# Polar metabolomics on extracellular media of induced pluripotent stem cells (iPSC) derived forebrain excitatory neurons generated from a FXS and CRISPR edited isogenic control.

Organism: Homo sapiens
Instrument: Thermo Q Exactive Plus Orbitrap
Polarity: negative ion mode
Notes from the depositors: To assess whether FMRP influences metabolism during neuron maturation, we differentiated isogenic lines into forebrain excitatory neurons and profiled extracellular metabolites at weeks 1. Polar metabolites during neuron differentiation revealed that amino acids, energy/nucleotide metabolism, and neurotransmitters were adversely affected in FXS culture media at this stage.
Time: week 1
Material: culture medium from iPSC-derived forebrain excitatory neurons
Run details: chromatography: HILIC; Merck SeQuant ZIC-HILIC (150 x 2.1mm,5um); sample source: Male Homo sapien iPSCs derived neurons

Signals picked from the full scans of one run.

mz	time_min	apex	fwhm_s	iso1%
163.050	1.08	4.1e4	16	-
112.998	1.08	4.1e4	7	-
224.069	1.08	3.9e4	4	-
192.088	1.10	5.6e4	71	-
199.098	1.13	6.8e4	19	-
123.038	1.13	6.6e4	19	-
83.032	1.13	5.9e4	61	-
93.027	1.13	5.3e4	7	-
151.014	1.13	5.3e4	61	-
85.003	1.13	5.2e4	7	-
188.046	1.13	5.1e4	41	-
178.081	1.13	4.9e4	16	-
181.072	1.13	4.9e4	9	-
126.055	1.13	4.1e4	16	-
242.116	1.13	3.4e4	4	-
117.020	1.15	2.5e5	22	-
93.019	1.15	5.0e4	16	-
135.044	1.15	4.7e4	16	-
106.075	1.15	3.8e4	9	-
217.092	1.15	3.4e4	9	-
142.061	1.15	3.3e4	6	-
174.030	1.18	6.1e4	29	-
179.093	1.18	4.6e4	28	-
94.037	1.25	4.6e4	22	-
117.020	1.27	2.2e5	7	-
199.098	1.27	5.3e4	6	-
128.071	1.27	4.2e4	20	-
96.019	1.27	3.5e4	12	-
149.071	1.30	6.6e4	90	-
181.072	1.30	4.7e4	7	-
168.077	1.30	4.4e4	7	-
85.003	1.30	3.9e4	9	-
150.049	1.30	3.7e4	6	-
129.045	1.30	3.7e4	6	-
167.107	1.30	3.6e4	12	-
233.104	1.30	3.2e4	7	-
194.057	1.32	4.3e4	15	-
103.998	1.35	4.4e4	6	-
164.057	1.40	6.9e4	63	-
220.084	1.40	6.4e4	7	-
